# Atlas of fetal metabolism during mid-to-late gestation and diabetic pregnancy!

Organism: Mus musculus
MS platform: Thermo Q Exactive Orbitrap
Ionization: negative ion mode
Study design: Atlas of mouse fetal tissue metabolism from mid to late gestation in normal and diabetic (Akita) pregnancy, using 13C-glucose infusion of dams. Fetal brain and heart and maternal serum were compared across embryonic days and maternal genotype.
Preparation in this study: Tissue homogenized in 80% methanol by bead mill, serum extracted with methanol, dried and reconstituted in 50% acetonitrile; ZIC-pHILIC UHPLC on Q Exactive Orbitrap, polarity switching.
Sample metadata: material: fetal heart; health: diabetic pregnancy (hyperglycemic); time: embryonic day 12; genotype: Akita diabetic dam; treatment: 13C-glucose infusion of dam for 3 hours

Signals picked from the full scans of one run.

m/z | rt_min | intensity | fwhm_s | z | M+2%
191.0185 | 6.60 | 1.8e6 | 26 | 1 | 1
246.0563 | 6.60 | 5.7e5 | 29 | 1 | -
286.1231 | 6.65 | 4.1e5 | 22 | - | -
280.1030 | 6.71 | 1.5e6 | 22 | 1 | 14
250.0924 | 6.71 | 4.2e5 | 19 | - | -
217.0474 | 6.76 | 3.0e6 | 19 | 1 | 34
181.0705 | 6.76 | 1.2e6 | 22 | 1 | 6
242.0331 | 6.76 | 5.0e5 | 22 | 1 | -
223.0675 | 6.76 | 4.7e5 | 22 | - | -
248.0529 | 6.76 | 3.6e5 | 29 | - | -
154.9971 | 6.76 | 2.9e5 | 29 | 1 | -
111.0073 | 6.76 | 2.8e5 | 29 | - | -
308.0979 | 6.76 | 2.6e5 | 19 | 1 | -
245.0425 | 6.82 | 3.5e6 | 19 | 1 | 34
118.0495 | 6.82 | 3.3e6 | 22 | 1 | -
209.0655 | 6.82 | 3.6e5 | 19 | 1 | -
157.0353 | 6.82 | 3.3e5 | 16 | - | -
288.1194 | 6.82 | 3.2e5 | 19 | 1 | -
195.0498 | 6.87 | 7.6e6 | 25 | 1 | 1
115.0022 | 6.87 | 2.5e6 | 31 | 1 | -
275.0533 | 6.87 | 5.2e5 | 19 | - | -
381.0710 | 6.87 | 3.9e5 | 25 | 1 | -
138.0182 | 6.92 | 1.4e6 | 40 | 1 | -
271.0033 | 6.92 | 9.7e5 | 25 | - | -
335.0942 | 6.92 | 3.4e5 | 49 | - | -
221.0517 | 6.92 | 2.9e5 | 41 | - | -
165.0391 | 6.97 | 1.4e6 | 56 | 1 | -
334.0804 | 6.97 | 1.3e6 | 18 | 1 | 5
190.0312 | 6.97 | 4.1e5 | 25 | 2 | -
306.0856 | 6.97 | 3.7e5 | 15 | - | -
155.0083 | 6.97 | 2.6e5 | 28 | - | -
364.0909 | 7.03 | 7.4e5 | 31 | 1 | 6
123.9895 | 7.03 | 7.3e5 | 27 | - | -
159.0648 | 7.03 | 3.5e5 | 25 | 1 | -
124.0203 | 7.08 | 1.3e6 | 9 | - | -
79.9554 | 7.08 | 9.4e5 | 12 | - | -
88.0389 | 7.08 | 6.0e5 | 9 | - | -
124.0146 | 7.08 | 4.8e5 | 21 | - | -
123.9948 | 7.08 | 4.7e5 | 21 | - | -
499.0498 | 7.13 | 1.4e6 | 27 | 1 | 16
